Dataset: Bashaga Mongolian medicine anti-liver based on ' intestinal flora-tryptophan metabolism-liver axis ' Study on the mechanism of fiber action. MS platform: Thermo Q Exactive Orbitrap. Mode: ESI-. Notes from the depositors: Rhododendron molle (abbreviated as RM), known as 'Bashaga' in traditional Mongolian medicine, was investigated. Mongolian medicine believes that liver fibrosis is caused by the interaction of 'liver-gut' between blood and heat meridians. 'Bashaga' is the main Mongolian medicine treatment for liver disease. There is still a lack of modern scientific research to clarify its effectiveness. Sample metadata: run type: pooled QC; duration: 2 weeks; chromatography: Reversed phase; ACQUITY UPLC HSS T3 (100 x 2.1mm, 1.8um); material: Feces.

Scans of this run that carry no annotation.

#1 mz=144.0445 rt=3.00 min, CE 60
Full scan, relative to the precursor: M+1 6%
(81.033 2);
(83.049 2);
(85.929 2);
(99.924 3);
(101.059 3);
(115.919 3);
(116.049 70);
(117.053 3);
(144.044 100)

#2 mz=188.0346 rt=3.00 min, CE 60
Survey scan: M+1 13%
(61.987 31);
(99.924 6);
(116.049 100);
(117.053 8);
(141.868 9);
(144.044 19);
(159.878 4)

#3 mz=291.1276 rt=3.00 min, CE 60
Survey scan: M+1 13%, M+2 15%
(79.956 10);
(80.964 100);
(86.569 2);
(92.342 4)

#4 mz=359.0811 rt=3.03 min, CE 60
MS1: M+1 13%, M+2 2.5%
(53.339 8);
(57.781 11);
(59.751 10);
(61.153 9);
(79.956 100);
(80.964 69);
(86.639 10);
(92.342 22);
(108.833 10);
(149.499 12);
(163.436 10);
(203.300 10);
(272.734 11)

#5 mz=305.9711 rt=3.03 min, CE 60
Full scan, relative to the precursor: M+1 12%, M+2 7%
(79.956 11);
(80.964 15);
(96.959 15);
(118.029 9);
(119.049 7);
(131.036 5);
(132.044 18);
(134.060 6);
(144.044 13);
(147.031 23);
(159.031 11);
(160.039 100);
(161.043 6);
(162.055 7);
(202.966 6);
(215.975 21);
(217.991 2)

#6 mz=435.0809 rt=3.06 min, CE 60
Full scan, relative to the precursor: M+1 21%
(50.931 6);
(61.987 5);
(78.078 5);
(79.956 25);
(80.964 23);
(96.958 39);
(118.029 11);
(119.049 7);
(120.044 22);
(132.044 13);
(134.060 11);
(147.022 6);
(147.031 48);
(151.153 7);
(159.031 24);
(160.039 100);
(161.045 7);
(162.055 71);
(322.124 6)

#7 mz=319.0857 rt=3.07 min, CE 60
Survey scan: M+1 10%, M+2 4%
(79.956 52);
(80.964 100);
(94.930 4);
(96.959 8);
(296.729 5)

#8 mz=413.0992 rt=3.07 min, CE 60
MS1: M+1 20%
(61.987 33);
(79.956 48);
(80.964 79);
(96.959 26);
(118.029 24);
(120.044 28);
(132.045 20);
(134.060 19);
(147.031 44);
(160.039 37);
(162.055 100);
(278.166 19);
(347.804 21)

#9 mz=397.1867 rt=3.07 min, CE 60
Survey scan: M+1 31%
(54.055 19);
(61.987 100);
(79.956 34);
(80.964 50);
(96.959 34);
(97.126 22);
(135.043 23);
(161.952 26);
(325.906 27);
(339.898 27)

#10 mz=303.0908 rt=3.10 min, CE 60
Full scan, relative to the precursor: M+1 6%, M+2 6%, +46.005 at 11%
(59.012 5);
(65.081 3);
(79.956 100);
(80.964 78);
(84.055 4);
(96.959 5);
(160.039 7);
(165.083 3);
(225.847 4);
(242.281 4);
(259.845 4)

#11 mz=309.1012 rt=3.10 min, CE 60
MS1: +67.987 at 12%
(79.956 55);
(80.964 66);
(87.924 5);
(96.959 100);
(160.041 6)

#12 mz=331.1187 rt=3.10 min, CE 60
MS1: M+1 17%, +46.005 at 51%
(54.001 13);
(65.038 13);
(65.053 16);
(79.956 95);
(80.964 100);
(81.033 89);
(88.866 18);
(95.048 17);
(117.072 16);
(182.920 16)

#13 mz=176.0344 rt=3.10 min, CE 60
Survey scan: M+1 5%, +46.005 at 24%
(90.033 100);
(91.017 77);
(104.049 66);
(131.036 82)

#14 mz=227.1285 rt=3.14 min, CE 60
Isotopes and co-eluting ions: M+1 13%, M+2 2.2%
(72.992 39);
(79.956 100);
(80.964 52);
(84.075 41);
(99.093 39);
(101.103 45)

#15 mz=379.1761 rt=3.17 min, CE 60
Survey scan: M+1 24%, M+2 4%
(61.987 100);
(73.028 42);
(78.986 19);
(79.956 88);
(80.964 82);
(96.047 18);
(96.959 21);
(97.877 18);
(212.882 19);
(260.806 23)

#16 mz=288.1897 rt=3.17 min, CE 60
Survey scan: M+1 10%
(57.033 10);
(57.976 8);
(71.049 14);
(79.956 60);
(80.964 100);
(81.033 9);
(84.899 9);
(94.120 9);
(95.049 39);
(97.065 17);
(121.064 9);
(208.189 10);
(223.902 9);
(252.997 9)

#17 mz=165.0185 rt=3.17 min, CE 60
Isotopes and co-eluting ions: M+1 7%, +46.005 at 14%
(53.716 15);
(61.987 100);
(62.814 19);
(67.276 17);
(70.147 17);
(71.737 17);
(72.601 16);
(76.143 18);
(84.749 22);
(89.924 18);
(92.342 19);
(121.027 16);
(137.410 18)

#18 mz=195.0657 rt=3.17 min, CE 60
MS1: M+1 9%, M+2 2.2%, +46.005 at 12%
(59.012 7);
(61.987 16);
(81.033 100);
(82.036 3);
(91.054 2);
(103.919 61);
(116.049 6);
(123.044 9);
(135.044 3)

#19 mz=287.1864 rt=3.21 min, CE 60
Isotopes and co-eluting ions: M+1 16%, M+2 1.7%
(57.908 12);
(71.049 28);
(79.956 28);
(80.964 100);
(95.049 21);
(97.064 18);
(123.081 19);
(124.052 25)

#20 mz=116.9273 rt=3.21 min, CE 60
(99.924 100);
(100.925 9);
(116.927 14)

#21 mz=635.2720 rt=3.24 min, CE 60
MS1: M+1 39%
(79.956 91);
(80.964 84);
(94.029 49);
(120.080 100);
(237.104 59);
(301.329 49);
(584.572 58)

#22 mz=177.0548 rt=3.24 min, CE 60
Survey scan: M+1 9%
(107.011 63);
(110.938 58);
(121.013 60);
(133.064 100)

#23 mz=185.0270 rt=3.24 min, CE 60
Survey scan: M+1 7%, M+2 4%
(79.956 100);
(119.049 4);
(121.065 11);
(185.027 5)

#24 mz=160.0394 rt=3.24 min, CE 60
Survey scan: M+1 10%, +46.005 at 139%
(61.987 13);
(73.949 2);
(81.098 2);
(89.038 6);
(95.049 3);
(103.041 4);
(104.049 16);
(131.036 51);
(132.045 24);
(133.028 2);
(142.029 2);
(158.024 4);
(158.109 2);
(160.039 100)

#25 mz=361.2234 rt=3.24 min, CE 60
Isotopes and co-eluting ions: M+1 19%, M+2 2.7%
(55.017 6);
(57.033 49);
(59.012 9);
(61.987 100);
(71.049 7);
(79.956 51);
(80.964 48);
(81.033 14);
(83.049 49);
(89.922 6);
(96.959 12);
(361.219 9)

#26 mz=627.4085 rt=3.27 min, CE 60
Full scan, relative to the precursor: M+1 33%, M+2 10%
(61.987 100)

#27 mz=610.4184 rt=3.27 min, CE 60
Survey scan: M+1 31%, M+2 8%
(51.210 84);
(53.143 74);
(60.108 83);
(61.850 72);
(63.472 68);
(73.293 87);
(78.173 94);
(92.342 90);
(126.953 90);
(202.499 96);
(483.035 97);
(486.812 100)

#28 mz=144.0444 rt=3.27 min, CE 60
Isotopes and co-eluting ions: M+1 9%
(116.049 64);
(117.053 5);
(144.044 100)

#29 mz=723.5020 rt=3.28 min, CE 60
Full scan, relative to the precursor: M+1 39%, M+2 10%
(58.028 37);
(112.075 100);
(112.106 44);
(115.105 47);
(129.102 80);
(130.086 54);
(308.330 52);
(404.800 49);
(440.209 50);
(444.383 49);
(521.014 53);
(677.495 55)

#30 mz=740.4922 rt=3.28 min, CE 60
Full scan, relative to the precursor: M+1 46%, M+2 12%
(61.987 100)
